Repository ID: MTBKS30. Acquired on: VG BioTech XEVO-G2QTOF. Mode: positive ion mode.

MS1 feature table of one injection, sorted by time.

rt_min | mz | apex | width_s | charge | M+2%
3.98 | 613.175 | 7.8e2 | 2 | - | -
3.98 | 606.274 | 7.1e2 | 3 | - | -
3.99 | 191.143 | 1.1e3 | 3 | 1 | -
3.99 | 206.081 | 9.4e2 | 2 | - | -
3.99 | 503.195 | 8.3e2 | 1 | - | -
3.99 | 164.070 | 6.0e2 | 2 | - | -
3.99 | 209.153 | 1.5e3 | 4 | - | -
3.99 | 321.142 | 9.9e2 | 1 | - | -
3.99 | 225.151 | 6.2e2 | 1 | - | -
3.99 | 321.147 | 8.9e2 | 2 | - | -
4.00 | 476.225 | 8.6e2 | 1 | - | -
4.01 | 476.231 | 8.8e2 | 1 | - | -
4.01 | 249.112 | 6.9e2 | 3 | - | -
4.01 | 169.085 | 1.2e3 | 3 | - | -
4.01 | 569.241 | 8.7e2 | 1 | - | -
4.01 | 579.209 | 8.3e2 | 3 | - | -
4.02 | 613.163 | 5.5e2 | 1 | - | -
4.02 | 226.183 | 1.4e3 | 1 | 1 | -
4.03 | 612.184 | 5.1e2 | 1 | - | -
4.04 | 226.180 | 1.5e3 | 4 | 1 | -
4.04 | 752.319 | 6.2e2 | 1 | - | -
4.05 | 608.287 | 9.4e2 | 4 | - | -
4.05 | 752.333 | 1.4e3 | 3 | - | -
4.05 | 608.298 | 6.1e2 | 1 | - | -
4.05 | 339.108 | 1.7e3 | 3 | 1 | -
4.05 | 158.961 | 1.2e3 | 6 | - | -
4.05 | 195.066 | 1.1e3 | 2 | - | -
4.05 | 173.132 | 9.9e2 | 4 | - | -
4.05 | 167.070 | 8.4e2 | 3 | - | -
4.06 | 182.190 | 9.1e2 | 3 | - | -
4.06 | 133.101 | 7.2e2 | 5 | - | -
4.06 | 178.056 | 7.1e2 | 2 | - | -
4.06 | 513.185 | 6.8e2 | 2 | - | -
4.07 | 467.238 | 7.4e2 | 1 | - | -
4.07 | 225.146 | 5.9e2 | 1 | - | -
4.07 | 304.056 | 9.5e2 | 2 | - | -
4.07 | 752.341 | 6.8e2 | 1 | - | -
4.08 | 754.357 | 9.0e2 | 2 | 1 | -
4.08 | 753.443 | 1.1e3 | 3 | 1 | -
4.08 | 429.335 | 6.6e2 | 1 | - | -
4.08 | 304.050 | 6.2e2 | 1 | - | -
4.08 | 915.485 | 5.7e2 | 2 | - | -
4.08 | 133.104 | 5.6e2 | 1 | - | -
4.09 | 253.144 | 6.7e2 | 2 | - | -
4.09 | 289.063 | 6.1e2 | 2 | - | -
4.09 | 227.164 | 1.4e3 | 3 | - | -
4.09 | 573.377 | 1.0e3 | 2 | 1 | -
4.09 | 466.109 | 6.5e2 | 1 | - | -
4.09 | 289.164 | 5.7e2 | 1 | - | -
4.09 | 413.341 | 1.3e3 | 2 | - | -
4.09 | 311.236 | 1.2e3 | 2 | - | -
4.09 | 555.368 | 9.4e2 | 3 | - | -
4.09 | 329.249 | 1.3e3 | 3 | 1 | -
4.09 | 393.316 | 8.9e2 | 2 | - | -
4.09 | 591.391 | 1.4e3 | 2 | - | -
4.09 | 377.321 | 1.4e3 | 3 | 1 | -
4.09 | 603.355 | 7.8e2 | 3 | - | -
4.09 | 211.133 | 5.2e2 | 3 | - | -
4.09 | 395.330 | 1.3e3 | 2 | - | -
4.09 | 556.374 | 7.8e2 | 1 | 1 | -
4.09 | 325.114 | 5.1e2 | 3 | - | -
4.10 | 476.181 | 7.1e2 | 1 | - | -
4.10 | 434.274 | 6.1e2 | 3 | - | -
4.10 | 429.340 | 5.6e2 | 3 | - | -
4.10 | 476.191 | 1.3e3 | 3 | 1 | -
4.10 | 411.325 | 1.1e3 | 3 | - | -
4.10 | 429.329 | 5.5e2 | 1 | - | -
4.10 | 327.230 | 5.1e2 | 1 | - | -
4.10 | 592.395 | 5.9e2 | 2 | - | -
4.10 | 573.382 | 9.2e2 | 2 | - | -
4.10 | 411.320 | 6.3e2 | 1 | - | -
4.10 | 314.138 | 5.3e2 | 2 | - | -
4.10 | 608.291 | 5.3e2 | 1 | 1 | -
4.11 | 433.111 | 5.2e2 | 2 | 1 | -
4.11 | 933.266 | 1.4e3 | 3 | 1 | 24
4.11 | 225.149 | 9.9e2 | 3 | 1 | -
4.12 | 755.342 | 6.9e2 | 1 | - | -
4.12 | 451.120 | 5.3e2 | 2 | - | -
4.12 | 934.283 | 6.1e2 | 2 | - | -
4.12 | 393.311 | 5.4e2 | 1 | - | -
4.13 | 207.138 | 1.3e3 | 3 | - | -
4.13 | 754.339 | 9.8e2 | 1 | - | -
4.13 | 195.066 | 6.6e2 | 3 | - | -
4.14 | 197.118 | 1.2e3 | 4 | - | -
4.14 | 110.020 | 5.1e2 | 2 | - | -
4.14 | 193.158 | 7.0e2 | 4 | - | -
4.15 | 314.138 | 1.0e3 | 4 | - | -
4.15 | 503.245 | 1.1e3 | 1 | - | -
4.15 | 167.071 | 6.1e2 | 3 | - | -
4.15 | 592.295 | 7.1e2 | 3 | - | -
4.15 | 158.961 | 1.0e3 | 7 | - | -
4.15 | 422.199 | 8.5e2 | 1 | 1 | -
4.15 | 608.283 | 8.1e2 | 3 | 1 | -
4.15 | 139.075 | 8.0e2 | 2 | - | -
4.15 | 185.080 | 8.3e2 | 3 | 1 | -
4.16 | 625.295 | 8.4e2 | 1 | - | -
4.16 | 608.296 | 8.0e2 | 1 | - | -
4.16 | 625.287 | 1.1e3 | 3 | 1 | -
4.16 | 485.248 | 5.4e2 | 4 | - | -
4.16 | 213.187 | 5.9e2 | 3 | - | -
